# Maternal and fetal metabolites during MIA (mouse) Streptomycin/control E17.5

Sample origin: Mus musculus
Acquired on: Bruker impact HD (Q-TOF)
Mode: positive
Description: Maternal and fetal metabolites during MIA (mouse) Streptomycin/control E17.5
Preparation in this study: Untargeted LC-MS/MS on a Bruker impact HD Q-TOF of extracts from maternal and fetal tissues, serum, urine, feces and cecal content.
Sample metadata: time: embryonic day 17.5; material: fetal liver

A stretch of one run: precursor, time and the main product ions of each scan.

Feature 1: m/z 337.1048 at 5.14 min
153.0242 (65)
161.9999 (59)
169.0209 (161)
179.0111 (62)
187.0189 (87)
204.1286 (71)
214.1676 (81)
217.0738 (71)
296.1369 (62)
319.1954 (84)
325.0098 (87)
330.9537 (59)
333.1255 (59)
337.1049 (1000)

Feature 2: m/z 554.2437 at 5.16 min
136.0712 (73)
264.1197 (73)
379.2294 (73)
390.6517 (91)
399.2092 (73)
418.2133 (78)
500.2216 (89)
506.2141 (87)
518.2204 (288)
536.2274 (272)
536.2707 (75)
537.2515 (178)
552.2293 (103)
554.2448 (1000)

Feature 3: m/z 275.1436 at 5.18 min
76.0368 (98)
130.9989 (89)
149.0186 (134)
172.1165 (322)
177.1614 (112)
185.0827 (112)
200.0990 (121)
211.0106 (116)
211.0679 (138)
211.9814 (138)
233.0736 (98)
238.0815 (116)
273.2091 (125)
275.1402 (1000)

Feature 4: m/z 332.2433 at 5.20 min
85.0276 (211)
105.0499 (57)
132.0078 (52)
149.0605 (131)
150.0642 (44)
183.0069 (56)
195.0197 (43)
205.0402 (51)
233.0175 (59)
247.9324 (44)
283.0839 (43)
300.9931 (49)
313.1347 (47)
332.2465 (1000)

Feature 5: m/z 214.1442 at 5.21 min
85.9850 (157)
86.0959 (130)
105.0601 (130)
112.0754 (135)
125.9866 (139)
126.1282 (121)
131.9259 (90)
134.0975 (130)
148.0343 (139)
168.1408 (188)
172.1300 (112)
183.0189 (112)
185.0230 (90)
214.1410 (1000)

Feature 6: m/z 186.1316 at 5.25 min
107.0551 (100)
145.1033 (68)
149.0119 (74)
153.9516 (91)
156.9695 (91)
163.0030 (78)
163.1149 (1000)
164.0636 (155)
164.1141 (136)
168.9761 (146)
181.0268 (100)
181.1290 (155)
182.1310 (94)
186.1337 (369)

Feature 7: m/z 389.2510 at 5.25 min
83.0486 (54)
143.0285 (80)
147.1185 (58)
200.0201 (67)
232.0798 (61)
261.1313 (52)
266.1096 (78)
282.9705 (56)
325.0600 (69)
345.1090 (50)
368.0448 (61)
369.0169 (56)
387.2339 (234)
389.2498 (1000)

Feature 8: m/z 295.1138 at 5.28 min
131.0062 (157)
134.0984 (247)
135.0397 (148)
135.0993 (130)
145.0866 (175)
169.0066 (170)
177.0072 (139)
192.1021 (121)
203.1377 (126)
224.0359 (126)
248.0663 (117)
261.0641 (188)
293.1552 (121)
295.1165 (1000)

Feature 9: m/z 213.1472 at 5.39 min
131.9334 (64)
143.9978 (43)
149.9376 (76)
154.0331 (95)
188.0677 (118)
188.9697 (154)
213.1482 (1000)

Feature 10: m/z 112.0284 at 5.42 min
88.0221 (61)
90.0122 (132)
93.0222 (91)
93.1236 (41)
104.8869 (166)
106.9902 (37)
109.0287 (172)
112.0292 (1000)

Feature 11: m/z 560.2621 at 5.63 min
328.1932 (49)
335.1961 (46)
413.1620 (48)
484.5439 (51)
516.6916 (46)
524.2445 (102)
525.2410 (86)
526.2434 (64)
538.1914 (46)
538.5964 (48)
540.2437 (81)
557.7648 (49)
558.2372 (126)
560.2589 (1000)

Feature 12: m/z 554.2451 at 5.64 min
223.9857 (35)
256.0211 (34)
314.1158 (34)
465.0875 (33)
466.0864 (34)
500.2130 (131)
502.2574 (63)
516.2157 (46)
518.2283 (94)
536.2291 (127)
537.2344 (70)
538.2740 (36)
539.2728 (34)
554.2447 (1000)
